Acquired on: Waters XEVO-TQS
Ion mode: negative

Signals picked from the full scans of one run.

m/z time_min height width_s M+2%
291.480 0.66 2.9e6 11 -
286.295 0.66 2.9e6 18 -
151.021 0.70 3.8e6 21 -
265.105 0.70 3.3e6 34 -
285.591 0.70 3.2e6 40 -
241.930 0.70 3.2e6 24 -
219.715 0.70 2.9e6 16 -
269.266 0.70 2.6e6 24 -
263.697 0.75 4.4e6 40 -
339.493 0.75 4.3e6 11 -
285.655 0.75 4.2e6 13 -
235.720 0.75 4.1e6 29 -
219.843 0.75 3.7e6 29 -
263.568 0.75 3.5e6 32 -
119.201 0.75 3.4e6 16 -
263.504 0.75 3.2e6 37 -
286.103 0.79 4.0e6 37 -
157.039 0.79 4.0e6 42 -
382.895 0.79 3.7e6 13 -
236.040 0.79 3.7e6 21 -
221.188 0.79 3.0e6 18 -
227.014 0.79 2.8e6 18 -
296.922 0.79 2.8e6 13 -
114.464 0.84 3.9e6 13 -
309.789 0.84 3.8e6 76 -
194.812 0.84 2.9e6 21 -
236.168 0.84 2.9e6 24 -
213.121 0.84 2.4e6 24 -
212.865 0.88 3.7e6 37 -
244.299 1.01 4.2e6 69 -
225.925 1.05 3.8e6 63 -
200.637 1.05 3.3e6 63 -
173.108 1.10 3.5e6 13 -
375.213 1.10 2.8e6 21 -
173.172 1.10 2.7e6 16 -
243.275 1.10 2.6e6 21 -
168.947 1.14 4.1e6 58 -
175.029 1.14 3.4e6 13 -
231.687 1.14 3.3e6 29 -
157.231 1.14 3.2e6 37 -
185.977 1.14 2.8e6 34 -
264.273 1.14 2.6e6 18 -
99.738 1.14 2.4e6 18 -
172.660 1.14 2.4e6 16 -
267.858 1.19 4.4e6 42 -
233.288 1.19 4.2e6 34 -
232.199 1.19 4.1e6 29 -
264.081 1.19 3.8e6 21 -
310.301 1.19 3.6e6 13 -
289.560 1.19 3.4e6 21 -
169.203 1.19 3.3e6 63 -
124.003 1.19 2.8e6 18 -
100.058 1.19 2.6e6 13 -
324.833 1.23 4.4e6 34 -
263.889 1.23 4.4e6 34 -
218.307 1.23 4.4e6 58 -
232.071 1.23 4.4e6 50 -
289.752 1.23 4.4e6 24 -
232.135 1.23 4.3e6 29 -
264.145 1.23 4.1e6 24 -
218.243 1.23 4.1e6 76 -
263.953 1.23 4.1e6 34 -
289.688 1.23 4.1e6 29 -
156.847 1.23 3.9e6 79 -
231.879 1.23 3.8e6 42 -
289.496 1.23 3.7e6 13 -
269.138 1.23 3.6e6 24 -
232.519 1.23 3.6e6 18 -
310.173 1.23 3.6e6 21 -
264.913 1.23 3.6e6 32 -
310.749 1.23 3.6e6 34 -
309.981 1.23 3.5e6 37 -
290.008 1.23 3.4e6 16 -
154.990 1.23 3.3e6 50 -
291.928 1.23 3.2e6 32 -
291.672 1.23 3.1e6 11 -
298.650 1.23 3.0e6 16 -
186.105 1.23 3.0e6 11 -
309.853 1.23 2.9e6 21 -
156.783 1.23 2.3e6 13 -
292.056 1.27 4.4e6 21 -
119.009 1.27 4.3e6 61 -
338.917 1.27 4.3e6 40 -
263.697 1.27 4.1e6 32 -
168.627 1.27 4.1e6 74 -
311.390 1.27 4.1e6 24 -
289.624 1.27 4.0e6 24 -
285.719 1.27 3.7e6 24 -
338.981 1.27 3.5e6 40 -
325.537 1.27 3.4e6 21 -
186.169 1.27 3.4e6 26 -
185.721 1.27 3.3e6 13 -
291.864 1.27 3.2e6 13 -
286.103 1.27 3.2e6 16 -
263.504 1.27 3.0e6 18 -
285.463 1.27 2.7e6 11 -
263.440 1.27 2.6e6 18 -
117.793 1.27 2.5e6 13 -
290.904 1.27 2.4e6 24 -
311.262 1.32 4.5e6 45 -
